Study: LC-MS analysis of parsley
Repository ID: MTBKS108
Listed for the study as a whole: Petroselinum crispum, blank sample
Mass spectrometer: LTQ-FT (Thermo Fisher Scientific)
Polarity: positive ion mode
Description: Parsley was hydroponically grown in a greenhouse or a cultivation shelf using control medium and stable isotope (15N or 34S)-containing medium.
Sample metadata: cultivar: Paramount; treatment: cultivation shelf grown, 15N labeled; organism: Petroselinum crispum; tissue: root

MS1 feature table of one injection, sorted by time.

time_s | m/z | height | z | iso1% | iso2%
3280 | 585.2391 | 7.7e4 | - | - | -
3280 | 599.2510 | 2.1e4 | - | - | -
3285 | 439.1549 | 1.5e5 | 2 | 44 | -
3285 | 669.2172 | 1.3e5 | 1 | 38 | -
3285 | 818.2868 | 4.7e4 | - | - | -
3285 | 438.6559 | 2.7e4 | - | - | -
3285 | 562.0731 | 2.3e4 | - | - | -
3285 | 673.2275 | 2.0e4 | - | - | -
3290 | 821.2977 | 1.5e5 | 1 | 36 | 18
3290 | 747.0929 | 2.2e4 | - | - | -
3295 | 541.2490 | 7.0e4 | 1 | 26 | -
3295 | 523.2381 | 1.8e4 | - | - | -
3300 | 1005.2631 | 9.8e4 | - | - | -
3305 | 675.7500 | 1.8e4 | - | - | -
3311 | 715.2890 | 5.6e4 | 1 | 70 | -
3311 | 518.4643 | 1.7e4 | - | - | -
3317 | 613.2740 | 1.1e5 | - | - | -
3317 | 521.2898 | 8.5e4 | 1 | 34 | -
3317 | 831.2294 | 8.0e4 | - | - | -
3323 | 1124.1061 | 1.9e4 | - | - | -
3327 | 713.2745 | 5.0e4 | - | - | -
3327 | 297.2186 | 3.8e4 | - | - | -
3331 | 801.2717 | 3.8e4 | - | - | -
3331 | 893.3336 | 2.7e4 | - | - | -
3331 | 749.2422 | 1.3e4 | - | - | -
3335 | 653.2998 | 7.9e4 | 1 | 39 | -
3335 | 799.2043 | 4.9e4 | - | - | -
3335 | 435.2279 | 4.2e4 | - | - | -
3339 | 977.3034 | 2.3e4 | - | - | -
3350 | 345.1256 | 3.1e4 | - | - | -
3350 | 689.2476 | 2.4e4 | - | - | -
3350 | 1120.6126 | 1.8e4 | - | - | -
3350 | 1122.3587 | 1.7e4 | - | - | -
3350 | 519.5892 | 1.2e4 | - | - | -
3356 | 587.2542 | 4.4e4 | 1 | 44 | -
3362 | 1107.5707 | 8.3e4 | - | - | -
3362 | 556.6801 | 2.0e4 | - | - | -
3362 | 794.2931 | 1.4e4 | - | - | -
3372 | 964.8239 | 2.6e4 | - | - | -
3378 | 743.2597 | 1.4e5 | 1 | 39 | -
3378 | 479.1538 | 8.8e4 | - | - | -
3378 | 279.2082 | 2.7e4 | - | - | -
3378 | 742.2552 | 1.5e4 | - | - | -
3378 | 617.2615 | 1.1e4 | - | - | -
3383 | 559.1436 | 1.0e5 | 1 | 33 | -
3383 | 627.2496 | 7.9e4 | - | - | -
3383 | 395.0963 | 7.7e4 | 1 | 21 | -
3383 | 577.1689 | 4.6e4 | - | - | -
3383 | 851.2999 | 1.1e4 | - | - | -
3388 | 455.2393 | 9.2e4 | - | - | -
3388 | 777.2973 | 3.9e4 | - | - | -
3388 | 576.1697 | 3.7e4 | - | - | -
3388 | 413.1074 | 1.9e4 | - | - | -
3388 | 518.8390 | 1.6e4 | - | - | -
3388 | 875.3166 | 1.6e4 | - | - | -
3388 | 199.9876 | 1.2e4 | - | - | -
3392 | 439.3563 | 6.6e4 | - | - | -
3392 | 801.2909 | 5.4e4 | - | - | -
3392 | 967.4126 | 2.3e4 | - | - | -
3392 | 1124.1225 | 2.1e4 | - | - | -
3392 | 1127.6421 | 1.8e4 | - | - | -
3398 | 437.2293 | 9.9e4 | - | - | -
3398 | 760.2629 | 2.3e4 | - | - | -
3398 | 481.1336 | 1.6e4 | - | - | -
3404 | 556.1770 | 3.6e4 | - | - | -
3404 | 977.3152 | 1.6e4 | - | - | -
3410 | 539.2741 | 5.3e4 | - | - | -
3422 | 746.2762 | 5.0e4 | - | - | -
3422 | 391.2837 | 2.5e4 | - | - | -
3422 | 399.1826 | 2.1e4 | - | - | -
3422 | 612.6467 | 1.7e4 | - | - | -
3422 | 689.2445 | 1.7e4 | - | - | -
3427 | 585.2379 | 7.5e4 | 1 | 32 | -
3432 | 549.1741 | 2.8e4 | - | - | -
3444 | 379.2734 | 1.1e5 | - | - | -
3444 | 184.0895 | 1.4e4 | - | - | -
3450 | 653.3000 | 1.1e5 | - | - | -
3450 | 583.2635 | 7.2e4 | - | - | -
3450 | 455.2535 | 6.4e4 | - | - | -
3450 | 885.2087 | 4.4e4 | - | - | -
3455 | 651.2854 | 6.9e4 | - | - | -
3455 | 785.2784 | 5.2e4 | - | - | -
3455 | 371.2246 | 3.9e4 | - | - | -
3455 | 517.7185 | 2.9e4 | - | - | -
3460 | 183.0861 | 1.4e5 | - | - | -
3460 | 481.3424 | 2.8e4 | - | - | -
3460 | 677.0215 | 2.3e4 | - | - | -
3460 | 673.2227 | 2.2e4 | - | - | -
3460 | 560.3215 | 2.0e4 | - | - | -
3460 | 818.2916 | 1.5e4 | - | - | -
3466 | 819.2812 | 7.8e4 | 1 | 41 | -
3466 | 497.2507 | 2.4e4 | - | - | -
3466 | 199.0290 | 1.2e4 | - | - | -
3472 | 601.2701 | 6.6e4 | - | - | -
3472 | 613.6941 | 1.4e4 | - | - | -
3472 | 325.2097 | 1.1e4 | - | - | -
3477 | 453.1393 | 8.5e4 | - | - | -
3477 | 305.1017 | 4.8e4 | - | - | -
3477 | 748.6416 | 1.8e4 | - | - | -
3483 | 742.2616 | 1.2e5 | - | - | -
